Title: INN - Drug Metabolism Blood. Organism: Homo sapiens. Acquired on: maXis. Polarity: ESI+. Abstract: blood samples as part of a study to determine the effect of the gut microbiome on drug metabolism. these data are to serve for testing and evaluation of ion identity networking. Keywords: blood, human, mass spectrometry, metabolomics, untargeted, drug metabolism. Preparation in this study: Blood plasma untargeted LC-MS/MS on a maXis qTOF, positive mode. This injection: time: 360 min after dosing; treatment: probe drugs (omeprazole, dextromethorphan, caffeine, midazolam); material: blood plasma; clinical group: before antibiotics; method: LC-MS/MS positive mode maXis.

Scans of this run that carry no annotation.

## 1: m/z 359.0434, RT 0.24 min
m/z:
359.045, 269.049, 96.920, 301.041, 255.034, 112.897, 98.919, 287.064, 257.048, 270.050, 168.165, 239.020, 240.967, 315.061, 114.898, 182.075, 138.042, 199.990, 216.923, 204.018, 258.049, 198.861, 260.956, 333.684, 356.982, 173.032, 180.904, 218.002
int:
100, 17, 12, 9, 8, 6, 6, 6, 6, 5, 5, 4, 4, 4, 4, 3, 3, 3, 3, 3, 3, 3, 3, 3, 3, 3, 3, 3

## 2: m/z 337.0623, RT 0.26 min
m/z:
337.062, 204.025, 279.056, 203.077, 247.068, 233.052, 132.003, 138.054, 217.057, 221.095, 178.006, 280.061, 146.020, 162.051, 261.044, 134.019, 160.035, 182.044, 293.073, 173.139, 249.076, 175.052, 219.025, 164.032, 176.048, 98.919, 203.037, 217.125
int:
100, 11, 10, 6, 4, 3, 2, 2, 2, 2, 2, 2, 2, 1, 1, 1, 1, 1, 1, 1, 1, 1, 1, 1, 1, 1, 1, 1

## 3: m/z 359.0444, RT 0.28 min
m/z:
359.044, 269.052, 199.991, 204.026, 255.030, 301.039, 132.001, 287.057, 241.034, 339.049, 160.028, 144.002, 313.037, 299.016, 315.051, 217.056, 80.949, 271.070, 341.043, 197.979, 266.019, 297.023, 114.894, 269.252, 236.029, 181.009, 257.046, 301.007
int:
100, 37, 14, 10, 8, 8, 6, 4, 3, 3, 2, 2, 2, 2, 2, 2, 2, 2, 2, 2, 2, 2, 2, 2, 2, 1, 1, 1

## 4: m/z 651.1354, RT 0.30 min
m/z:
315.080, 359.043, 651.134, 316.084, 360.046, 203.054, 269.053, 337.057, 438.999, 317.084, 381.032, 403.002
int:
100, 68, 34, 15, 11, 4, 4, 4, 2, 2, 2, 2

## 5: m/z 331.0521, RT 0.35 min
m/z:
331.055, 305.073, 225.051, 287.053, 243.064, 269.042, 251.037, 172.028, 329.088, 179.113, 244.071, 306.071, 188.022, 217.091, 249.018, 288.162, 231.863, 279.079, 199.109, 207.041, 208.052, 211.106, 217.050, 261.072, 270.052, 169.022, 199.077, 199.033
int:
100, 13, 12, 12, 10, 8, 7, 7, 5, 5, 5, 4, 4, 4, 4, 4, 3, 3, 3, 3, 3, 3, 3, 3, 2, 2, 2, 2

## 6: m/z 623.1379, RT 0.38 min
m/z:
331.047, 623.136, 540.004, 558.014, 349.058, 477.989, 332.052, 305.064, 475.994, 393.970, 331.952, 315.084, 287.057, 455.987, 309.955, 333.054, 457.978, 227.925
int:
100, 59, 45, 19, 16, 16, 14, 13, 12, 12, 10, 9, 8, 7, 7, 6, 6, 5

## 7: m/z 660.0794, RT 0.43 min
m/z:
315.076, 316.082, 369.004, 269.014, 514.797, 562.942, 219.000, 538.040, 317.083, 353.040, 375.021, 212.258, 456.013, 482.961, 529.045, 413.940, 660.088, 354.027, 355.441, 358.686
int:
100, 14, 13, 10, 8, 8, 7, 7, 7, 6, 5, 4, 4, 4, 4, 4, 4, 3, 3, 3

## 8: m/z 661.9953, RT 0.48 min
m/z:
315.080, 659.980, 369.000, 375.010, 622.022, 353.027, 316.083, 316.134, 536.099, 539.780, 553.548, 660.023, 190.961, 371.019, 441.493, 423.963, 276.140, 540.202, 147.131, 442.795, 503.856, 147.114, 354.998, 372.133, 359.041, 318.332
int:
100, 36, 26, 24, 23, 19, 15, 14, 14, 13, 13, 12, 11, 11, 11, 9, 9, 9, 8, 8, 8, 7, 6, 6, 6, 5

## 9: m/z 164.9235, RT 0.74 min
m/z:
120.080, 84.958, 121.083
int:
100, 12, 4

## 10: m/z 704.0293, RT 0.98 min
m/z:
644.012, 643.963, 645.012, 602.028, 508.826, 685.972, 462.932, 603.020, 654.852, 645.740
int:
100, 17, 11, 8, 5, 4, 4, 4, 3, 3

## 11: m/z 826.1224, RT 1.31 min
m/z:
622.032, 623.024, 188.071, 621.980, 205.102, 164.004, 132.084, 733.130, 135.006, 708.826, 718.834, 708.181, 496.919, 249.064, 644.019, 741.778, 751.059, 540.017, 541.203, 585.966, 644.988, 510.792, 539.127, 770.709, 747.030, 561.873
int:
100, 16, 16, 12, 12, 9, 7, 6, 6, 5, 5, 5, 5, 5, 4, 4, 4, 4, 4, 4, 4, 3, 3, 3, 3, 3

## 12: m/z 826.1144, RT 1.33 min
m/z:
622.025, 623.024, 188.074, 205.098, 206.096, 393.968, 540.016, 685.024, 205.071, 83.028, 248.918, 644.014, 719.981, 90.977, 626.998, 628.330, 689.310, 159.093, 680.720, 761.057, 375.960, 487.929, 648.905, 621.795, 632.963, 645.051, 764.744, 502.912
int:
100, 19, 19, 15, 11, 10, 9, 9, 9, 8, 8, 8, 7, 7, 7, 7, 6, 6, 6, 6, 5, 5, 5, 5, 5, 5, 5, 5

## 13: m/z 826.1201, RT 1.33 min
m/z:
622.030, 205.097, 623.027, 206.102, 643.999, 292.922, 188.066, 270.995, 290.015, 540.015, 621.027, 621.952, 616.466, 83.020, 207.098, 425.025, 203.052, 188.044, 425.150, 706.932, 781.036, 734.730, 782.120, 558.013, 600.837, 589.700, 600.949, 692.103
int:
100, 37, 24, 13, 9, 6, 6, 6, 6, 6, 6, 6, 6, 5, 5, 5, 5, 4, 4, 4, 4, 4, 4, 4, 4, 3, 3, 3

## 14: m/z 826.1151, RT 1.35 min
m/z:
622.024, 205.098, 623.036, 188.069, 249.070, 644.026, 364.816, 540.004, 668.032, 467.946, 262.065, 716.300, 189.070, 615.029, 476.947, 531.849, 670.840, 415.953, 609.726, 558.023, 733.407
int:
100, 30, 18, 15, 7, 6, 6, 5, 4, 4, 4, 4, 4, 3, 3, 3, 3, 3, 3, 2, 2

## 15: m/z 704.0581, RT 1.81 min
m/z:
644.010, 645.023, 621.102, 135.004, 430.969, 400.958, 659.953, 544.075, 300.935, 350.720, 576.912, 644.944, 649.016, 596.689, 646.012, 646.975, 643.472, 643.863
int:
100, 15, 7, 7, 7, 6, 6, 5, 5, 5, 5, 5, 5, 4, 4, 4, 4, 4

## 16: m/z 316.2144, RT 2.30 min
m/z:
316.210, 102.093, 159.018, 294.003, 280.947, 289.780, 149.012
int:
100, 20, 10, 9, 9, 7, 6

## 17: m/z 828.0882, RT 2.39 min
m/z:
828.089, 787.798, 129.100, 799.674, 825.754, 819.914, 644.017, 825.903, 818.230, 751.380, 792.414, 750.203, 602.327, 632.668, 793.898, 819.419, 213.082, 318.245, 812.826, 814.230, 711.305, 340.146, 602.590, 662.671, 177.959, 627.644, 198.128, 790.925
int:
100, 17, 16, 14, 11, 11, 11, 11, 10, 10, 10, 9, 9, 9, 9, 9, 8, 8, 8, 8, 8, 7, 7, 7, 7, 7, 7, 7

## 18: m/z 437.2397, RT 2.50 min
m/z:
437.235, 273.855, 394.241, 272.817, 297.922, 232.985, 434.346
int:
100, 15, 13, 9, 8, 6, 5

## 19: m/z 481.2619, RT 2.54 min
m/z:
481.261, 317.917, 197.069, 227.176, 394.035, 275.120, 330.958, 352.955, 259.099, 210.112, 346.870, 261.129, 364.056, 406.184, 249.050, 303.956, 396.770, 298.211, 383.070, 414.934
int:
100, 4, 4, 4, 4, 4, 3, 3, 3, 3, 3, 3, 3, 3, 3, 2, 2, 2, 2, 2

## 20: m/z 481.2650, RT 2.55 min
m/z:
481.266, 306.170, 378.998, 449.429, 280.110, 442.432, 77.090, 230.106, 264.935, 439.271, 360.794, 313.176, 472.993, 307.172
int:
100, 7, 6, 6, 5, 5, 4, 4, 4, 4, 4, 4, 4, 3

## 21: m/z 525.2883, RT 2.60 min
m/z:
525.291, 499.745, 513.719, 95.052, 445.003, 523.207, 274.003, 339.075, 404.923, 470.458, 189.066, 232.978, 435.961, 411.077, 390.133, 440.974
int:
100, 9, 8, 8, 7, 7, 7, 7, 7, 7, 6, 6, 6, 5, 5, 5

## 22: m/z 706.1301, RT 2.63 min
m/z:
644.012, 645.041, 292.104, 470.263, 86.097, 586.407, 601.057, 395.697, 494.283, 177.048, 327.070, 419.730, 552.868, 595.301, 685.259, 647.196, 660.790, 281.059, 564.082, 631.220, 644.988, 660.998, 464.913, 552.325, 601.254, 704.400, 168.011, 570.963
int:
100, 11, 11, 7, 6, 6, 6, 5, 5, 5, 5, 5, 5, 5, 5, 5, 5, 5, 5, 5, 5, 5, 4, 4, 4, 4, 4, 4

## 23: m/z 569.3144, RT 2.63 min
m/z:
569.316, 442.054, 509.002, 457.511, 233.986, 498.978, 548.692, 461.172, 500.964, 507.013, 159.093, 391.079, 442.178, 378.754, 311.004, 548.286, 405.117, 498.807, 525.018, 529.050, 524.996, 566.267, 446.846
int:
100, 9, 7, 7, 7, 6, 6, 6, 6, 6, 5, 5, 4, 4, 4, 4, 4, 3, 3, 3, 3, 3, 3

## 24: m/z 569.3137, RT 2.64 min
m/z:
569.311, 546.959, 233.965, 129.067, 371.036, 566.364, 534.961, 482.859, 223.103, 323.995, 528.985, 300.191, 376.966, 434.907, 524.472, 531.979, 400.456, 429.206, 433.936, 454.943, 470.963, 333.188, 511.990, 377.100, 551.306, 464.850, 469.202, 495.281
int:
100, 13, 10, 9, 8, 8, 8, 8, 7, 7, 7, 7, 7, 6, 6, 6, 6, 6, 6, 6, 6, 6, 6, 5, 5, 5, 5, 5

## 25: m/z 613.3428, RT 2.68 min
m/z:
613.339, 155.079, 470.996, 435.112, 352.823, 594.869, 312.935, 140.070, 325.150, 406.859, 545.624, 521.073, 526.726, 544.783, 433.963, 529.005, 392.845, 528.838, 256.796, 513.960, 575.017, 407.926, 470.857, 526.680
int:
100, 10, 10, 9, 9, 8, 8, 8, 8, 8, 7, 7, 6, 6, 6, 6, 6, 6, 5, 5, 5, 5, 5, 5

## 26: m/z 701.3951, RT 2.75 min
m/z:
644.010, 701.402, 83.024, 645.019, 432.709, 495.135, 630.511, 90.977, 425.908, 299.893, 645.720, 570.282, 632.831, 302.919, 345.062, 574.872, 173.131, 562.920, 482.847, 505.827, 557.883, 474.979, 167.009, 365.838, 419.027, 648.559, 498.962, 561.025
int:
100, 99, 19, 16, 15, 14, 13, 13, 12, 10, 10, 10, 10, 9, 9, 9, 8, 8, 7, 7, 7, 7, 6, 6, 6, 6, 6, 6

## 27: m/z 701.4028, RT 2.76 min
m/z:
644.010, 645.018, 505.243, 186.078, 546.243, 256.072, 344.191, 583.998, 657.861, 469.166, 622.900, 266.974, 296.967, 495.030, 616.194, 304.017, 174.136, 646.031, 606.199, 450.176, 586.943, 592.766, 618.062, 408.839, 581.093, 560.787
int:
100, 25, 15, 11, 11, 10, 10, 10, 9, 9, 9, 8, 8, 8, 8, 8, 7, 7, 7, 7, 7, 7, 7, 6, 6, 5

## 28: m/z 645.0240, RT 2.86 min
m/z:
561.489, 641.503, 498.760, 573.797, 608.928, 526.756, 391.018, 510.773, 212.952, 559.991, 526.831, 261.135, 597.971, 643.244, 353.014, 466.892, 547.209, 641.341, 368.884, 492.960, 518.828, 538.880
int:
100, 82, 70, 65, 65, 59, 57, 56, 52, 52, 48, 46, 44, 44, 43, 43, 43, 43, 39, 39, 37, 37

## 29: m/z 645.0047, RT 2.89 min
m/z:
413.274, 412.970, 412.273, 641.021, 267.210, 603.015, 126.050, 357.265, 470.108, 186.965, 269.186, 328.196, 316.828, 409.820, 471.286, 431.312, 560.772, 390.944, 553.734, 323.994, 642.010, 433.996, 383.683, 642.307, 303.178, 307.270
int:
100, 87, 83, 69, 62, 60, 58, 58, 58, 56, 56, 50, 48, 48, 48, 44, 44, 42, 42, 40, 40, 38, 37, 37, 33, 31

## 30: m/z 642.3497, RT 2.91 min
m/z:
412.286, 412.946, 446.286, 492.893, 543.834, 348.938, 482.180, 320.241, 504.871, 148.992, 446.813, 232.908, 428.281, 564.236, 639.253, 538.886, 458.838, 327.028, 504.821, 556.675, 579.908, 580.984, 577.051
int:
100, 68, 63, 56, 51, 49, 47, 44, 43, 41, 41, 40, 40, 40, 38, 37, 35, 34, 32, 31, 28, 28, 24

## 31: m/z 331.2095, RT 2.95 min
m/z:
331.208, 301.120, 241.097, 212.088, 269.162, 188.023, 191.088, 217.083, 121.015, 247.038, 219.039, 280.939, 301.090, 223.111, 285.095, 290.892, 313.220, 312.087, 204.884, 267.938, 283.112, 211.090, 270.117, 191.978, 138.908
int:
100, 21, 18, 7, 6, 6, 6, 6, 6, 6, 6, 6, 6, 5, 5, 5, 5, 5, 5, 4, 4, 4, 4, 4, 3

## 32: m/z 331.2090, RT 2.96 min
m/z:
331.211, 301.120, 329.193, 315.061, 266.952, 312.019, 227.121, 229.098, 241.097, 283.106, 321.277, 293.177, 211.011, 189.025, 313.169, 251.102, 252.176, 273.121, 280.101, 252.956, 153.000, 311.176, 263.921, 130.086, 271.153, 283.076, 147.008, 308.913
int:
100, 20, 14, 14, 10, 10, 10, 10, 10, 9, 9, 9, 8, 8, 7, 7, 7, 7, 7, 7, 6, 6, 6, 5, 5, 5, 5, 4

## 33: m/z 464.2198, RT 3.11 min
m/z:
464.218, 297.123, 288.153, 396.993, 404.203, 355.180, 297.187, 316.132, 203.066, 303.047, 223.130, 296.937, 244.122, 294.760, 366.936, 195.086, 287.989, 303.846, 287.124, 358.059, 309.185, 384.912, 402.077, 461.125, 260.160, 356.023, 420.221, 289.164
int:
100, 23, 14, 13, 11, 10, 9, 9, 9, 9, 8, 8, 8, 8, 8, 8, 8, 8, 7, 7, 7, 7, 7, 7, 6, 6, 6, 6

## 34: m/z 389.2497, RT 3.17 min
m/z:
389.249, 232.986, 263.117, 127.077, 257.016, 181.099, 258.903, 365.971, 369.043, 270.929, 315.917, 347.001, 328.979
int:
100, 13, 11, 11, 10, 8, 8, 7, 6, 6, 6, 6, 4

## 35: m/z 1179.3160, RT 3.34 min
m/z:
274.095, 204.086, 292.102, 86.096, 1171.485, 1171.833, 217.086, 120.083, 1167.580, 1168.974, 186.076, 1168.781, 138.054, 1165.883, 1103.355, 1165.341, 1166.849, 181.062, 1175.506, 1113.983, 1170.364, 1177.091, 136.077, 1051.151, 1139.129
int:
100, 45, 45, 31, 23, 22, 22, 21, 21, 19, 19, 16, 16, 15, 14, 13, 13, 13, 13, 12, 12, 12, 12, 12, 12

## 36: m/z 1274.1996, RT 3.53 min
m/z:
1274.198, 462.216, 366.138, 979.640, 86.097, 1268.254, 1187.538, 204.087, 1245.228, 1151.008, 1262.411, 1251.345, 1260.006, 1270.387, 1266.552, 1270.259, 358.165, 1249.057, 354.180, 1266.735, 1063.540, 1199.297
int:
100, 52, 41, 40, 37, 35, 34, 34, 34, 33, 31, 31, 31, 30, 29, 29, 28, 28, 28, 28, 27, 27

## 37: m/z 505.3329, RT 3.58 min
m/z:
505.339, 281.170, 294.206, 480.243, 326.888, 154.026, 461.855, 298.915, 312.256, 399.181, 466.974, 485.174, 386.888, 231.980, 253.204, 465.021, 197.892, 307.164, 443.143, 465.125, 503.323, 230.906, 443.970, 446.201, 449.313, 463.974
int:
100, 13, 13, 11, 11, 10, 10, 10, 9, 9, 9, 9, 8, 7, 7, 7, 7, 7, 7, 7, 6, 6, 6, 6, 6, 6

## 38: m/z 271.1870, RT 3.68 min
m/z:
271.189, 256.270, 211.183, 138.998, 227.146, 159.115, 109.103, 157.100, 255.168, 253.135
int:
100, 60, 27, 26, 26, 25, 21, 19, 17, 15

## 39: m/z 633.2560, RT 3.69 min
m/z:
633.262, 299.139, 205.097, 286.138, 208.944, 432.071, 234.996, 226.105, 233.090, 318.919, 252.123, 630.665, 177.114, 190.080, 315.092, 429.168, 491.015, 527.067, 468.146, 549.118, 83.024, 459.352, 301.121, 405.961, 222.877, 246.915, 273.121, 285.118
int:
100, 53, 22, 19, 14, 13, 13, 12, 12, 12, 11, 11, 9, 9, 9, 9, 9, 9, 9, 9, 9, 9, 8, 8, 8, 8, 8, 8

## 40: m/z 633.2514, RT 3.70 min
m/z:
633.256, 427.152, 299.136, 355.182, 439.302, 551.761, 615.243, 182.064, 151.077, 446.444, 489.212, 543.890, 308.136, 199.027, 526.050, 217.029, 325.109, 326.121, 486.721, 579.303, 327.128, 369.128, 480.172, 585.042, 586.004, 589.999, 616.062, 243.114
int:
100, 16, 15, 12, 11, 10, 10, 10, 9, 9, 9, 9, 9, 8, 8, 8, 8, 8, 8, 8, 8, 7, 7, 7, 7, 7, 7, 6

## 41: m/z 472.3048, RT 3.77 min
m/z:
472.310, 397.273, 384.796, 220.862, 405.142, 133.088, 377.990, 306.824, 469.279, 366.365, 398.270, 231.909, 297.803, 298.098, 447.249, 363.091, 446.014, 469.255, 291.846, 230.040, 427.027, 271.982, 405.736, 414.900, 388.119, 470.260, 390.146, 441.837
int:
100, 11, 9, 8, 8, 7, 7, 7, 7, 6, 6, 6, 6, 6, 6, 5, 5, 5, 5, 5, 5, 4, 4, 4, 4, 4, 4, 4

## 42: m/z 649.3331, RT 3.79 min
m/z:
219.135, 586.967, 80.948, 334.914, 432.317, 468.832, 586.905, 605.953, 175.037, 605.348, 256.932, 433.886, 309.107, 347.038, 548.231, 338.334, 476.972, 387.775, 391.092, 257.146, 592.995, 427.155, 459.343, 471.276, 479.994, 565.187, 220.132, 357.137
int:
100, 14, 13, 13, 13, 13, 13, 12, 12, 11, 11, 11, 11, 11, 11, 10, 10, 10, 10, 9, 9, 9, 9, 9, 9, 9, 8, 8

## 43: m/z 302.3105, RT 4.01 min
m/z:
302.306, 87.056, 180.107, 134.956, 279.099, 284.282, 287.061, 171.023, 300.276, 263.122, 183.141, 244.193, 205.970
int:
100, 10, 10, 9, 9, 8, 7, 6, 6, 6, 5, 5, 5

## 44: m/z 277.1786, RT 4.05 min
m/z:
277.178, 216.966, 135.084, 194.868, 218.048, 144.095
int:
100, 13, 12, 9, 7, 5

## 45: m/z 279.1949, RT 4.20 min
m/z:
279.197, 237.063, 163.130, 121.102, 258.088, 251.943, 90.978, 178.973, 233.939, 200.863, 250.145, 233.133
int:
100, 16, 13, 12, 12, 11, 10, 10, 7, 6, 6, 5

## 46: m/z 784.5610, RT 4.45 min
m/z:
184.073, 185.077, 598.986, 753.477, 167.141, 214.829, 782.558, 342.741, 781.588, 342.166, 721.427, 602.974, 718.557, 345.289, 683.592, 746.007, 728.560, 186.076, 408.727, 693.974, 782.993, 404.653, 104.107, 451.715, 598.498, 266.150, 550.705, 738.947
int:
100, 11, 10, 10, 9, 9, 8, 8, 8, 8, 8, 8, 7, 7, 7, 7, 7, 6, 6, 6, 6, 6, 6, 6, 6, 5, 5, 5

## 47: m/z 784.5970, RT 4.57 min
m/z:
184.073, 782.554, 780.560, 781.561, 722.491, 766.095, 577.687, 698.914, 721.461, 540.635, 702.655, 748.352, 185.078, 498.355, 582.787, 293.210, 481.052, 712.617, 741.005, 744.267, 782.478, 255.907, 707.222, 731.630, 374.687, 226.957, 781.375, 536.726
int:
100, 14, 12, 7, 7, 6, 5, 5, 5, 5, 5, 5, 5, 4, 4, 4, 4, 4, 4, 4, 3, 3, 3, 3, 3, 3, 3, 2

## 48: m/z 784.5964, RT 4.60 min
m/z:
184.074, 782.572, 781.556, 772.847, 185.074, 591.493, 86.096, 597.501, 721.493, 146.988, 299.134, 782.867, 628.680, 111.131, 485.121, 722.507, 365.220, 301.092, 642.929, 650.786, 665.347, 713.604, 782.496, 524.773, 738.256, 637.789, 653.302, 694.990
int:
100, 25, 17, 9, 7, 6, 6, 6, 6, 5, 5, 5, 5, 5, 5, 5, 4, 4, 4, 4, 4, 4, 4, 3, 3, 3, 3, 3

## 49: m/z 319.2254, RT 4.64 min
m/z:
319.222, 163.111, 235.089, 233.935, 97.898, 277.211, 317.179, 260.862, 317.208, 135.925, 239.174, 276.116, 282.314
int:
100, 13, 13, 11, 8, 8, 8, 7, 7, 6, 6, 6, 6

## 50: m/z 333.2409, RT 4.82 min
m/z:
333.244, 328.125, 331.260, 288.186, 308.900
int:
100, 7, 7, 6, 5

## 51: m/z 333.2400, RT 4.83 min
m/z:
333.240, 182.157, 232.138, 77.004, 207.119, 209.085, 318.884, 323.171, 155.971, 201.817, 163.002, 271.204, 294.016, 331.192, 270.882, 295.090, 296.843
int:
100, 7, 7, 7, 6, 6, 6, 5, 5, 4, 4, 4, 4, 4, 4, 4, 3
